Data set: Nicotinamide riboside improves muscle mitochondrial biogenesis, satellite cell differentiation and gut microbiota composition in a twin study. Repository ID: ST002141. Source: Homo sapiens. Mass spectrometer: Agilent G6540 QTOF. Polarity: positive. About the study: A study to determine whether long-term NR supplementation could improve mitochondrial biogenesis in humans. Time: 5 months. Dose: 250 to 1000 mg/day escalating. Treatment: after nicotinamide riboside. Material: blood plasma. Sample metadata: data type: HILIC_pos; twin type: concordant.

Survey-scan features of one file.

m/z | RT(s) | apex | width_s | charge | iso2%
537.536 | 51 | 1.2e3 | 17 | 1 | -
227.175 | 51 | 1.2e3 | 4 | - | -
148.112 | 51 | 8.2e2 | 22 | - | -
251.185 | 51 | 8.2e2 | 6 | - | -
333.299 | 51 | 7.0e2 | 6 | - | -
616.252 | 51 | 7.0e2 | 6 | - | -
109.076 | 51 | 6.7e2 | 6 | - | -
599.251 | 51 | 6.7e2 | 9 | - | -
381.341 | 51 | 6.4e2 | 15 | - | -
399.358 | 51 | 6.3e2 | 5 | - | -
142.097 | 51 | 6.1e2 | 11 | - | -
337.325 | 51 | 5.2e2 | 11 | - | -
864.574 | 51 | 4.7e2 | 10 | - | -
288.290 | 52 | 1.8e3 | 11 | - | -
633.256 | 52 | 1.7e3 | 6 | 1 | -
223.118 | 52 | 1.5e3 | 2 | - | -
377.327 | 52 | 1.5e3 | 31 | - | -
384.276 | 52 | 7.5e2 | 5 | - | -
257.222 | 52 | 6.1e2 | 37 | - | -
651.439 | 52 | 6.0e2 | 5 | - | -
172.170 | 52 | 5.4e2 | 2 | - | -
224.125 | 52 | 4.7e2 | 4 | - | -
141.102 | 52 | 4.0e2 | 6 | - | -
138.091 | 53 | 1.9e3 | 3 | - | -
116.071 | 53 | 1.9e3 | 2 | - | -
304.231 | 53 | 1.8e3 | 2 | - | -
1358.828 | 53 | 1.1e3 | 3 | 1 | 71
871.549 | 53 | 1.1e3 | 14 | - | -
409.371 | 53 | 9.2e2 | 21 | - | -
242.224 | 53 | 8.6e2 | 8 | - | -
1382.821 | 53 | 5.7e2 | 2 | - | -
157.170 | 53 | 3.9e2 | 5 | - | -
170.127 | 53 | 3.8e2 | 4 | - | -
299.141 | 53 | 2.2e3 | 4 | - | -
102.091 | 53 | 1.8e3 | 2 | - | -
444.370 | 53 | 1.3e3 | 3 | - | -
333.301 | 53 | 6.4e2 | 8 | - | -
1385.847 | 53 | 5.3e2 | 2 | - | -
178.159 | 53 | 4.3e2 | 7 | - | -
665.247 | 53 | 3.8e2 | 4 | - | -
96.044 | 54 | 1.7e3 | 3 | - | -
435.235 | 54 | 1.3e3 | 4 | - | -
600.257 | 54 | 7.7e2 | 7 | - | -
356.245 | 54 | 7.7e2 | 9 | - | -
247.110 | 54 | 6.0e2 | 4 | - | -
59.060 | 54 | 5.8e2 | 18 | - | -
649.249 | 54 | 4.3e2 | 5 | - | -
139.050 | 54 | 4.2e2 | 8 | - | -
380.337 | 54 | 2.1e3 | 38 | - | -
132.102 | 54 | 1.5e3 | 17 | - | -
336.217 | 54 | 1.4e3 | 4 | - | -
833.652 | 54 | 1.3e3 | 5 | - | -
827.695 | 54 | 1.2e3 | 6 | - | -
440.342 | 54 | 8.9e2 | 4 | - | -
825.683 | 54 | 8.0e2 | 3 | - | -
285.189 | 54 | 7.9e2 | 2 | - | -
285.297 | 54 | 7.7e2 | 11 | - | -
193.141 | 54 | 6.6e2 | 8 | - | -
122.054 | 54 | 6.6e2 | 15 | - | -
428.381 | 54 | 6.3e2 | 6 | - | -
738.356 | 54 | 6.3e2 | 3 | - | -
425.277 | 54 | 5.4e2 | 4 | - | -
287.235 | 54 | 5.3e2 | 4 | - | -
762.499 | 54 | 4.1e2 | 6 | - | -
438.324 | 54 | 3.8e2 | 4 | - | -
620.390 | 54 | 3.7e2 | 3 | - | -
870.549 | 55 | 1.4e3 | 14 | - | -
363.311 | 55 | 8.5e2 | 21 | - | -
181.134 | 55 | 8.1e2 | 14 | - | -
378.327 | 55 | 7.0e2 | 31 | - | -
755.360 | 55 | 6.8e2 | 3 | - | -
351.328 | 55 | 6.5e2 | 18 | - | -
137.114 | 55 | 6.2e2 | 18 | - | -
849.629 | 55 | 5.9e2 | 6 | - | -
845.537 | 55 | 5.0e2 | 7 | - | -
810.531 | 55 | 4.5e2 | 6 | - | -
849.562 | 55 | 4.4e2 | 6 | - | -
280.239 | 55 | 4.1e2 | 10 | - | -
214.181 | 55 | 3.8e2 | 7 | - | -
384.347 | 56 | 1.7e3 | 18 | - | -
315.135 | 56 | 1.2e3 | 2 | - | -
337.144 | 56 | 1.1e3 | 10 | - | -
453.345 | 56 | 9.0e2 | 4 | - | -
835.666 | 56 | 8.0e2 | 4 | - | -
886.543 | 56 | 5.8e2 | 15 | - | -
778.586 | 56 | 5.1e2 | 8 | - | -
710.208 | 56 | 5.0e2 | 7 | - | -
888.559 | 56 | 4.7e2 | 8 | - | -
216.196 | 56 | 4.6e2 | 3 | - | -
831.635 | 56 | 4.2e2 | 5 | - | -
192.139 | 56 | 1.8e3 | 38 | - | -
773.652 | 56 | 1.5e3 | 6 | 1 | -
771.636 | 56 | 1.5e3 | 6 | - | -
312.326 | 56 | 1.3e3 | 16 | - | -
772.639 | 56 | 1.2e3 | 6 | - | -
594.378 | 56 | 1.0e3 | 5 | 1 | -
466.247 | 56 | 9.3e2 | 3 | - | -
346.131 | 56 | 4.8e2 | 12 | - | -
172.133 | 57 | 2.0e3 | 3 | - | -
781.619 | 57 | 1.9e3 | 6 | - | -
